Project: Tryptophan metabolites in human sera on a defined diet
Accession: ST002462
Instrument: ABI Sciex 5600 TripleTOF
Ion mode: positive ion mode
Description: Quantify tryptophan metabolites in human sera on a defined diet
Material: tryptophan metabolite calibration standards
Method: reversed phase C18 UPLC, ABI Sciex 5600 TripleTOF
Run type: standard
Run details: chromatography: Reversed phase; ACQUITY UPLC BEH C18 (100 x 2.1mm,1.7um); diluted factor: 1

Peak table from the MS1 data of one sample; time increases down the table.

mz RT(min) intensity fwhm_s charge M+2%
223.120 7.13 1.4e2 23 - -
118.976 7.13 9.4e1 44 - -
253.985 7.13 8.4e1 23 - -
143.095 7.13 8.0e1 46 - -
166.103 7.13 6.8e1 62 - -
152.087 7.13 6.8e1 28 - -
109.037 7.13 4.3e1 18 - -
172.119 7.17 8.4e1 16 - -
69.939 7.17 3.3e1 18 - -
176.994 7.21 1.5e2 46 - -
217.181 7.21 1.1e2 23 - -
218.954 7.21 1.1e2 78 - -
155.122 7.21 9.8e1 28 - -
133.977 7.21 9.1e1 14 - -
86.103 7.21 8.3e1 62 - -
181.140 7.21 8.1e1 28 - -
217.026 7.21 6.6e1 41 - -
109.087 7.21 6.3e1 30 - -
69.021 7.25 5.9e1 14 - -
144.012 7.25 4.1e1 18 - -
105.079 7.32 4.8e1 32 - -
122.071 7.32 3.7e1 23 - -
132.000 7.36 1.9e2 9 - -
127.092 7.36 1.2e2 14 - -
167.125 7.36 1.2e2 55 - -
100.121 7.36 1.1e2 21 - -
162.993 7.36 1.1e2 21 - -
187.944 7.36 1.0e2 23 - -
178.142 7.36 9.8e1 74 - -
145.050 7.36 6.6e1 23 - -
207.196 7.36 5.2e1 18 - -
192.971 7.40 5.0e1 18 - -
182.099 7.40 3.9e1 16 - -
163.128 7.44 7.5e1 23 - -
133.115 7.44 5.9e1 14 - -
131.943 7.48 7.2e1 21 - -
97.962 7.51 2.1e2 23 - -
130.098 7.51 1.6e2 39 - -
143.949 7.51 1.6e2 14 - -
148.948 7.51 1.5e2 14 - -
195.968 7.51 1.5e2 37 - -
258.918 7.51 1.4e2 18 - -
201.096 7.51 1.4e2 9 - -
135.093 7.51 1.4e2 9 - -
261.159 7.51 1.4e2 21 - -
215.915 7.51 1.3e2 9 - -
327.118 7.51 1.3e2 9 - -
260.969 7.51 1.2e2 37 - -
86.066 7.51 1.2e2 25 - -
341.135 7.51 1.2e2 30 - -
302.182 7.51 1.2e2 21 - -
413.323 7.51 1.2e2 7 - -
144.977 7.51 1.1e2 16 - -
218.046 7.51 1.1e2 18 - -
105.944 7.51 1.1e2 7 - -
155.123 7.51 8.6e1 11 - -
171.168 7.51 8.1e1 11 - -
129.966 7.51 7.1e1 32 - -
171.099 7.51 6.6e1 18 - -
143.122 7.51 5.5e1 9 - -
187.082 7.55 1.5e2 14 - -
57.938 7.55 8.2e1 21 - -
132.017 7.55 5.6e1 21 - -
95.979 7.55 5.4e1 14 - -
230.128 7.59 4.0e1 16 - -
160.981 7.63 1.3e2 21 - -
132.976 7.63 1.0e2 90 - -
123.111 7.63 7.6e1 16 - -
157.100 7.63 7.6e1 30 - -
137.110 7.63 6.2e1 14 - -
225.941 7.63 6.0e1 32 - -
81.023 7.63 4.6e1 23 - -
90.955 7.67 2.2e2 23 - -
70.996 7.67 2.1e2 18 - -
234.119 7.71 1.3e2 32 - -
223.159 7.71 7.8e1 34 - -
104.965 7.71 7.0e1 53 - -
211.134 7.71 5.6e1 18 - -
72.086 7.71 5.4e1 37 - -
413.318 7.74 2.1e2 16 - -
98.992 7.74 2.0e2 18 - -
156.060 7.74 1.6e2 14 - -
141.107 7.74 1.6e2 21 - -
197.936 7.74 1.6e2 28 - -
246.892 7.74 1.6e2 41 - -
218.953 7.74 1.5e2 44 - -
84.952 7.74 1.4e2 37 - -
146.946 7.74 1.4e2 41 - -
170.113 7.74 1.4e2 14 - -
200.095 7.74 1.3e2 14 - -
135.058 7.74 1.3e2 18 - -
96.670 7.74 1.3e2 32 - -
137.978 7.74 1.2e2 14 - -
163.094 7.74 1.2e2 28 - -
123.128 7.74 1.1e2 18 - -
134.084 7.74 1.1e2 44 - -
237.939 7.74 8.7e1 32 - -
138.070 7.74 7.8e1 14 - -
105.043 7.74 6.1e1 32 - -
155.986 7.78 1.2e2 39 - -
111.126 7.78 5.0e1 18 - -
215.150 7.82 1.8e2 37 - -
194.141 7.82 1.7e2 39 - -
276.940 7.82 1.6e2 23 - -
147.058 7.82 1.5e2 23 - -
305.194 7.82 1.5e2 23 - -
188.077 7.82 1.4e2 37 - -
171.165 7.82 1.2e2 21 - -
293.891 7.82 9.7e1 25 - -
149.969 7.82 9.0e1 18 - -
120.093 7.82 9.0e1 23 - -
223.195 7.82 6.6e1 44 - -
52.008 7.82 6.5e1 51 - -
113.070 7.82 6.5e1 18 - -
209.142 7.82 6.2e1 16 - -
81.058 7.82 6.1e1 32 - -
214.924 7.86 1.2e2 21 - -
253.208 7.86 1.2e2 18 - -
268.135 7.86 9.9e1 14 - -
207.972 7.86 9.8e1 78 - -
186.135 7.86 9.6e1 23 - -
247.919 7.86 8.6e1 18 - -
141.084 7.86 8.5e1 14 - -
286.953 7.86 8.3e1 21 - -
139.088 7.86 8.2e1 18 - -
102.022 7.86 7.8e1 51 - -
217.029 7.86 7.5e1 16 - -
155.063 7.86 7.4e1 14 - -
95.058 7.86 6.7e1 28 - -
143.049 7.86 6.7e1 32 - -
201.910 7.86 6.3e1 18 - -
147.095 7.86 4.7e1 18 - -
156.907 7.86 4.6e1 21 - -
183.122 7.90 1.9e2 16 - -
234.009 7.90 1.8e2 44 - -
187.080 7.90 1.7e2 23 - -
196.908 7.90 1.7e2 18 - -
151.127 7.90 1.6e2 28 - -
139.977 7.90 1.3e2 34 - -
270.309 7.90 1.1e2 12 - -
223.092 7.90 8.9e1 32 - -
241.914 7.90 8.1e1 60 - -
192.968 7.90 7.9e1 18 - -
88.083 7.90 5.6e1 23 - -
218.892 7.94 1.4e2 76 - -
128.085 7.94 9.2e1 39 - -
123.092 7.94 8.5e1 97 - -
144.997 7.94 8.1e1 101 - -
161.113 7.94 8.0e1 41 - -
181.952 7.97 2.2e2 18 - -
220.137 7.97 2.1e2 41 - -
229.167 7.97 1.9e2 18 - -
102.099 7.97 1.7e2 9 - -
221.179 7.97 1.7e2 18 - -
206.049 7.97 1.6e2 23 - -
218.132 7.97 1.5e2 18 - -
177.074 7.97 1.4e2 16 - -
170.101 7.97 1.4e2 18 - -
143.096 7.97 1.3e2 21 - -
251.155 7.97 1.3e2 14 - -
165.108 7.97 1.3e2 23 - -
115.098 7.97 1.2e2 9 - -
109.074 7.97 9.4e1 18 - -
184.984 7.97 9.2e1 9 - -
195.145 7.97 8.2e1 25 - -
218.049 7.97 8.0e1 46 - -
181.107 8.01 9.3e1 41 - -
131.942 8.01 4.7e1 11 - -
149.075 8.05 2.0e2 18 - -
217.915 8.05 1.3e2 11 - -
187.980 8.05 1.1e2 14 - -
82.020 8.05 1.1e2 18 - -
53.942 8.05 9.7e1 53 - -
271.299 8.05 9.5e1 23 - -
120.091 8.05 8.9e1 44 - -
144.009 8.05 7.8e1 18 - -
142.100 8.05 5.7e1 28 - -
197.139 8.13 1.5e2 18 - -
185.005 8.13 1.3e2 32 - -
223.158 8.13 1.2e2 11 - -
259.920 8.13 1.1e2 28 - -
171.168 8.13 1.1e2 44 - -
133.114 8.13 9.4e1 32 - -
181.143 8.13 8.0e1 16 - -
192.160 8.13 7.2e1 46 - -
91.020 8.13 7.0e1 48 - -
150.041 8.17 5.2e1 18 - -
237.138 8.20 1.6e2 21 - -
465.514 8.20 1.5e2 14 - -
141.998 8.20 1.4e2 39 - -
170.115 8.20 1.3e2 14 - -
207.160 8.20 1.2e2 37 - -
191.046 8.20 1.1e2 34 - -
195.970 8.20 1.0e2 18 - -
225.937 8.20 9.9e1 53 - -
104.080 8.20 8.3e1 71 - -
95.057 8.20 5.9e1 14 - -
156.118 8.24 6.1e1 18 - -
116.082 8.28 7.5e1 32 - -
240.119 8.32 6.7e1 18 - -
